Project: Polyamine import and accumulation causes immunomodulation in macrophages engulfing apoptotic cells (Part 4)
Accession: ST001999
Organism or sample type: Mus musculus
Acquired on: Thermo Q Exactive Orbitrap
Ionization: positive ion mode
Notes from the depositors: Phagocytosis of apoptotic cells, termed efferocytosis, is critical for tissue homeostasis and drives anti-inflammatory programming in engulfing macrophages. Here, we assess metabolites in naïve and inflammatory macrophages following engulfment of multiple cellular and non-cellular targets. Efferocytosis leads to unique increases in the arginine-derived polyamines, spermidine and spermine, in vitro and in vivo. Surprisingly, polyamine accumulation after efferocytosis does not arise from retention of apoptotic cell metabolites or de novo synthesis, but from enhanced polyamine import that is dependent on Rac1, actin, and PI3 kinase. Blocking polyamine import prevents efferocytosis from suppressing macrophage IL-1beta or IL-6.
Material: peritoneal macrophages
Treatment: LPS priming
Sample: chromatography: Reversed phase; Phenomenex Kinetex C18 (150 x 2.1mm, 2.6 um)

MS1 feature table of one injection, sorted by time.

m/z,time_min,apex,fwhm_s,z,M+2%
99.081,4.44,8.5e4,6,-,-
68.994,4.45,5.5e5,10,-,-
158.541,4.45,9.4e4,5,-,-
91.028,4.46,4.5e5,14,-,-
256.002,4.46,2.6e5,30,-,-
248.900,4.46,8.8e4,5,-,-
179.064,4.46,8.8e4,2,-,-
158.954,4.46,8.4e4,5,-,-
124.039,4.46,8.4e4,2,-,-
182.978,4.46,3.1e5,5,-,-
154.984,4.46,2.5e5,10,-,-
486.959,4.46,1.2e5,8,-,-
289.888,4.46,1.0e5,3,-,-
192.979,4.47,1.0e6,33,-,-
110.017,4.47,3.9e5,6,-,-
254.948,4.47,1.0e5,11,-,-
144.138,4.47,8.2e4,6,-,-
177.979,4.47,4.0e5,33,-,-
112.520,4.47,1.4e5,4,-,-
157.133,4.47,1.2e5,26,-,-
138.066,4.47,9.7e4,11,-,-
139.086,4.48,9.6e4,8,-,-
250.147,4.48,9.1e4,10,-,-
188.995,4.48,8.4e4,4,-,-
119.957,4.49,7.0e4,10,-,-
158.972,4.49,3.1e5,32,-,-
130.533,4.49,1.0e5,5,-,-
182.950,4.49,9.3e4,20,-,-
113.969,4.49,8.6e4,18,-,-
163.491,4.49,8.6e4,2,-,-
114.022,4.50,1.5e5,12,-,-
161.973,4.50,7.6e4,2,-,-
127.050,4.50,7.2e4,6,-,-
77.002,4.50,7.9e4,3,-,-
124.039,4.51,1.3e5,3,-,-
87.005,4.51,5.6e5,32,-,-
275.888,4.51,1.1e5,11,-,-
73.085,4.51,8.5e4,8,-,-
87.045,4.51,7.3e4,5,-,-
184.485,4.52,8.2e4,3,-,-
160.969,4.53,2.1e5,34,-,-
114.022,4.53,1.4e5,3,-,-
140.070,4.53,8.5e4,7,-,-
112.510,4.53,8.2e4,4,-,-
222.112,4.53,7.2e4,2,-,-
159.976,4.53,8.5e4,5,-,-
120.081,4.54,8.5e4,14,-,-
183.138,4.54,7.9e4,2,-,-
129.102,4.54,7.4e4,4,-,-
143.963,4.54,6.9e4,2,-,-
115.964,4.54,1.2e6,6,-,-
103.510,4.54,4.3e5,27,-,-
113.961,4.54,2.5e5,6,-,-
182.978,4.54,2.2e5,7,-,-
154.985,4.54,1.8e5,6,-,-
141.953,4.54,1.7e5,10,-,-
303.920,4.54,9.4e4,6,-,-
280.021,4.54,8.0e4,4,-,-
289.888,4.54,7.8e4,4,-,-
137.060,4.54,7.7e4,8,-,-
333.930,4.54,6.8e4,3,-,-
157.974,4.55,7.5e5,32,-,-
160.972,4.55,3.5e5,35,-,-
100.033,4.55,2.1e5,15,-,-
141.964,4.55,1.3e5,8,-,-
347.012,4.55,8.9e4,8,-,-
141.978,4.55,8.6e4,11,-,-
178.975,4.55,7.8e4,9,-,-
90.948,4.56,3.0e5,29,-,-
183.981,4.56,9.7e4,10,-,-
486.959,4.56,9.6e4,10,-,-
145.000,4.56,9.1e4,4,-,-
107.951,4.56,9.0e4,3,-,-
119.086,4.56,8.1e4,3,-,-
163.940,4.56,8.1e4,5,-,-
126.091,4.56,8.0e4,3,-,-
181.122,4.56,7.1e4,2,-,-
201.972,4.57,1.1e5,24,-,-
176.952,4.57,8.5e4,11,-,-
239.000,4.57,8.4e4,4,-,-
113.968,4.57,2.3e5,20,-,-
153.055,4.57,9.0e4,2,-,-
131.979,4.57,8.2e4,8,-,-
184.485,4.58,7.5e4,11,-,-
218.983,4.58,7.2e4,4,-,-
283.262,4.58,7.4e4,2,-,-
90.009,4.59,1.6e5,3,-,-
114.021,4.59,1.3e5,2,-,-
112.956,4.59,8.9e4,5,-,-
125.972,4.59,8.3e4,9,-,-
331.915,4.59,7.7e4,2,-,-
144.138,4.59,6.8e4,4,-,-
197.153,4.59,6.8e4,14,-,-
112.510,4.59,6.5e4,2,-,-
114.022,4.60,1.1e5,2,-,-
73.085,4.60,6.8e4,6,-,-
216.123,4.61,6.7e4,5,-,-
214.003,4.61,6.5e4,3,-,-
149.023,4.62,6.1e4,3,-,-
90.009,4.62,1.5e5,3,-,-
115.964,4.63,1.1e6,5,-,-
136.953,4.63,1.3e5,22,-,-
199.000,4.63,7.8e4,5,-,-
125.961,4.63,7.2e4,2,-,-
151.097,4.63,7.1e4,5,-,-
140.070,4.63,5.9e4,4,-,-
98.516,4.63,2.5e5,7,-,-
115.039,4.64,8.0e4,22,-,-
99.081,4.64,7.2e4,9,-,-
107.951,4.64,5.7e4,2,-,-
154.997,4.65,1.4e5,10,-,-
115.519,4.65,6.9e4,7,-,-
172.996,4.65,6.0e4,3,-,-
158.154,4.66,8.5e4,4,-,-
111.044,4.66,6.9e4,3,-,-
89.009,4.66,6.5e4,4,-,-
121.966,4.66,5.4e4,4,-,-
159.976,4.67,9.6e4,5,-,-
145.000,4.67,7.0e4,4,-,-
131.979,4.67,6.6e4,9,-,-
170.488,4.67,6.2e4,1,-,-
349.017,4.67,5.8e4,2,-,-
136.087,4.67,5.5e4,4,-,-
129.102,4.67,7.0e4,5,-,-
123.092,4.67,6.2e4,6,-,-
153.956,4.68,7.9e4,18,-,-
97.029,4.68,8.1e4,13,-,-
104.512,4.68,6.8e4,4,-,-
151.075,4.68,6.3e4,5,-,-
94.006,4.68,6.1e4,5,-,-
248.900,4.69,9.7e4,18,-,-
183.101,4.69,6.8e4,6,-,-
143.975,4.69,8.4e4,11,-,-
331.915,4.69,7.0e4,11,-,-
91.524,4.70,6.5e4,4,-,-
125.972,4.70,6.4e4,9,-,-
289.926,4.71,1.0e5,20,-,-
161.973,4.71,6.5e4,4,-,-
137.096,4.71,6.2e4,5,-,-
199.132,4.71,5.8e4,2,-,-
267.901,4.71,5.2e4,1,-,-
141.953,4.72,1.2e5,9,-,-
119.014,4.72,1.1e5,6,-,-
203.139,4.72,8.9e4,8,-,-
302.914,4.72,8.0e4,6,-,-
190.979,4.72,6.7e4,15,-,-
173.117,4.72,6.5e4,3,-,-
144.138,4.72,6.2e4,13,-,-
241.216,4.72,6.0e4,3,-,-
108.537,4.73,7.0e4,3,-,-
85.048,4.73,5.8e4,9,-,-
254.948,4.73,7.4e4,14,-,-
181.993,4.73,7.0e4,2,-,-
159.975,4.73,6.6e4,4,-,-
195.138,4.73,6.2e4,5,-,-
90.009,4.74,1.3e5,7,-,-
163.940,4.74,8.3e4,17,-,-
112.051,4.74,6.7e4,12,-,-
136.112,4.74,6.6e4,12,-,-
107.951,4.74,6.5e4,5,-,-
275.888,4.74,6.5e4,3,-,-
141.964,4.75,9.4e4,9,-,-
276.026,4.75,7.6e4,3,-,-
126.077,4.75,6.7e4,3,-,-
110.017,4.75,1.1e5,4,-,-
116.018,4.76,8.7e4,8,-,-
131.534,4.76,6.5e4,11,-,-
175.090,4.76,6.4e4,8,-,-
79.520,4.76,7.6e4,10,-,-
132.004,4.76,5.6e4,3,-,-
154.996,4.77,9.4e4,6,-,-
159.976,4.77,6.3e4,5,-,-
191.001,4.77,6.3e4,2,-,-
138.055,4.78,6.3e4,11,-,-
349.017,4.78,6.1e4,1,-,-
86.024,4.78,5.6e4,5,-,-
117.102,4.78,5.3e4,2,-,-
141.979,4.79,8.0e4,9,-,-
130.098,4.79,6.6e4,18,-,-
159.149,4.79,6.4e4,7,-,-
113.035,4.79,6.1e4,6,-,-
113.961,4.79,1.3e5,10,-,-
94.006,4.79,5.9e4,4,-,-
170.488,4.79,5.1e4,4,-,-
182.977,4.80,1.5e5,10,-,-
167.982,4.80,6.4e4,4,-,-
91.524,4.80,5.6e4,4,-,-
151.075,4.81,5.8e4,3,-,-
154.996,4.82,8.8e4,4,-,-
143.975,4.82,6.0e4,5,-,-
83.086,4.82,5.7e4,2,-,-
105.017,4.83,6.5e4,2,-,-
129.958,4.83,5.6e4,4,-,-
199.132,4.83,7.1e4,3,-,-
173.117,4.83,5.0e4,3,-,-
157.133,4.84,6.6e4,5,-,-
349.016,4.84,5.5e4,3,-,-
156.066,4.84,5.2e4,3,-,-
186.112,4.84,5.1e4,3,-,-
275.888,4.84,4.7e4,5,-,-
